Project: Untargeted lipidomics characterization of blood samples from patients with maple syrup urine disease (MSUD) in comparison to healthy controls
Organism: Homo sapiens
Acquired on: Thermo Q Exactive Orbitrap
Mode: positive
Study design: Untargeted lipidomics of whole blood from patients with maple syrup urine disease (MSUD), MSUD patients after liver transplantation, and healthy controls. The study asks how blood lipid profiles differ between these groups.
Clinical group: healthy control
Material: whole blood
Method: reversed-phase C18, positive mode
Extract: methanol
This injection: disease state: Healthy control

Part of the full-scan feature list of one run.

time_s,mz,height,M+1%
27,447.2144,3.4e5,27
27,445.1986,2.8e5,23
27,423.2145,1.3e5,-
27,379.1880,1.1e5,25
27,349.1775,8.2e4,-
27,381.1098,5.6e4,-
27,560.2976,4.7e4,-
27,576.3293,3.7e4,-
27,444.2955,2.8e4,-
27,391.2473,2.7e4,-
28,381.2037,2.7e5,23
28,572.2745,1.9e5,31
28,351.0993,1.2e5,-
28,350.0154,1.0e5,-
28,469.1621,1.0e5,-
28,440.3370,1.0e5,-
28,346.0095,7.4e4,-
28,558.3166,6.6e4,-
28,511.1940,5.5e4,-
28,397.1769,5.5e4,-
28,426.2853,5.3e4,-
28,429.2039,4.6e4,-
28,267.0993,4.4e4,-
28,467.1678,4.3e4,-
28,322.9928,4.0e4,-
28,315.1319,2.9e4,-
28,510.3189,2.9e4,-
28,328.2481,2.8e4,-
28,234.0820,2.6e4,-
30,476.2770,3.4e5,25
30,269.1283,3.1e5,21
30,534.3186,2.7e5,27
30,534.2823,2.1e5,26
30,403.1879,1.5e5,-
30,289.1411,1.3e5,-
30,516.2717,6.6e4,-
30,460.2461,6.0e4,-
30,297.1334,5.5e4,-
30,438.3215,5.4e4,-
30,272.0175,5.0e4,-
30,309.1097,3.7e4,-
30,315.0836,3.5e4,-
30,372.0711,3.4e4,-
30,391.1020,3.1e4,-
30,430.2438,3.1e4,-
30,255.0993,3.1e4,-
30,327.1204,2.9e4,-
30,206.9821,2.3e4,-
30,317.1361,2.3e4,-
30,287.1255,2.2e4,-
30,209.1537,2.1e4,-
30,275.2005,2.1e4,-
31,570.2462,1.9e5,36
31,551.1442,1.4e5,34
31,492.2720,1.4e5,26
31,562.3135,9.6e4,31
31,344.2795,8.9e4,-
31,341.0702,8.3e4,-
31,535.1701,7.7e4,-
31,518.3109,7.4e4,-
31,317.1149,7.4e4,-
31,499.1150,6.9e4,-
31,397.2006,6.0e4,-
31,360.2742,5.1e4,-
31,442.3531,4.8e4,-
31,295.1177,4.6e4,-
31,524.2771,3.8e4,-
31,604.2069,3.6e4,-
31,402.2850,3.0e4,-
31,431.2062,2.6e4,-
31,373.3226,2.6e4,-
31,241.1546,2.4e4,-
31,352.2479,2.4e4,-
31,349.0076,2.1e4,-
31,350.0581,1.8e4,-
32,488.3004,3.5e5,26
32,233.0787,2.9e5,-
32,460.2687,2.8e5,31
32,500.2770,2.7e5,26
32,266.9666,2.2e5,-
32,281.1383,2.1e5,18
32,516.3318,1.7e5,31
32,500.3001,1.4e5,31
32,474.2845,1.1e5,-
32,186.0795,8.3e4,-
32,206.0776,7.9e4,-
32,428.0368,6.7e4,-
32,183.0616,5.7e4,-
32,544.3633,4.8e4,-
32,226.1095,4.4e4,-
32,398.2540,3.5e4,-
32,542.2873,3.3e4,-
32,411.2688,3.0e4,-
32,277.0837,2.8e4,-
32,341.0035,2.6e4,-
32,375.2532,2.6e4,-
32,352.1026,2.5e4,-
32,184.0456,2.3e4,-
32,239.1642,2.3e4,-
32,393.2631,2.2e4,-
